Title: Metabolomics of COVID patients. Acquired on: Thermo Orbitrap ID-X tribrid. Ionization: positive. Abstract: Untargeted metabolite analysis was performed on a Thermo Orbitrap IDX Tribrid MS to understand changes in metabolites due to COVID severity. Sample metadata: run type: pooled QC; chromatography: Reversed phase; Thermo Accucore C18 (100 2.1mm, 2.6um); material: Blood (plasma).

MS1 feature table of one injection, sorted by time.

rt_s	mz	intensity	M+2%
194	350.0846	1.7e6	-
194	101.0792	1.6e6	-
194	412.0551	8.6e5	-
194	167.0564	7.5e5	-
194	241.0698	6.2e5	-
194	366.0495	5.8e5	-
194	294.0958	5.4e5	-
194	110.0602	4.7e5	-
195	102.0551	1.3e6	-
195	388.1350	6.4e5	-
195	655.1977	3.2e5	-
195	373.1604	2.1e5	-
195	249.0540	1.6e5	-
196	235.0991	5.1e5	-
196	384.1223	4.4e5	-
196	182.0673	3.5e5	-
196	216.0690	3.3e5	-
196	427.1711	2.7e5	-
196	329.5740	3.5e5	-
197	235.0968	6.4e5	-
197	202.1438	4.1e5	-
197	152.0723	3.9e5	-
197	101.0728	1.6e5	-
197	177.0905	1.5e5	-
197	116.9861	1.5e6	-
197	235.0997	5.1e5	-
197	261.1558	2.7e5	-
198	183.0513	6.5e5	-
198	186.0584	1.1e6	7
198	218.1388	2.4e5	-
199	98.9844	8.6e5	-
200	102.0551	1.5e6	-
200	134.9587	5.7e5	-
200	310.1287	1.1e6	-
200	293.0888	6.6e5	-
201	116.9861	1.8e6	-
201	221.0922	1.2e6	-
201	293.0900	6.9e5	-
201	331.0451	8.3e5	-
201	243.0799	3.2e5	-
201	146.1176	3.1e5	-
202	258.0908	6.8e5	-
202	337.0147	1.8e5	-
202	237.0870	1.4e6	-
202	187.1078	2.2e5	-
203	186.1125	6.7e5	-
203	142.0863	3.8e5	-
203	114.0915	1.7e5	-
204	170.0812	2.0e5	-
204	166.5277	1.5e5	-
204	293.1104	4.6e5	-
204	74.0967	4.0e5	-
204	199.1078	3.2e5	-
205	351.0131	3.8e5	-
205	98.0602	1.7e5	-
206	125.0234	1.8e5	-
206	184.0282	1.6e6	-
207	283.0968	5.6e5	-
207	199.1442	4.5e5	-
207	221.1262	2.7e5	-
207	290.6004	1.7e5	-
207	167.0564	6.9e5	-
207	98.0603	2.6e5	-
207	69.0337	2.1e5	-
208	293.1062	4.2e5	-
208	82.0654	1.6e5	-
209	169.0972	6.4e5	-
209	211.1078	5.1e5	-
209	125.0710	1.1e6	-
209	439.4262	5.7e5	-
209	170.1176	2.7e5	-
210	171.0628	1.8e5	-
210	116.9861	1.6e6	-
211	203.0228	6.6e5	-
211	366.1117	5.6e5	-
211	349.0853	3.6e5	-
211	158.0965	1.7e5	-
211	302.1712	1.6e5	-
211	293.0896	6.7e5	-
211	158.0271	3.9e5	-
211	115.0391	1.6e5	-
211	170.0448	1.5e5	-
212	348.1038	8.4e5	-
212	318.1120	1.8e5	-
213	302.1600	6.6e5	-
213	235.0853	4.9e5	-
214	229.1548	4.7e5	-
214	249.0904	1.7e5	-
214	102.0551	1.3e6	-
214	231.1704	2.8e5	-
215	821.8866	8.7e5	-
215	430.4208	7.5e5	-
215	430.9223	1.6e5	-
216	102.0551	1.5e6	-
216	179.0703	3.4e5	-
216	227.1027	3.1e5	-
216	298.1146	2.9e5	-
216	211.0714	2.7e5	-
216	240.0787	2.5e5	-
217	120.0445	5.4e5	-
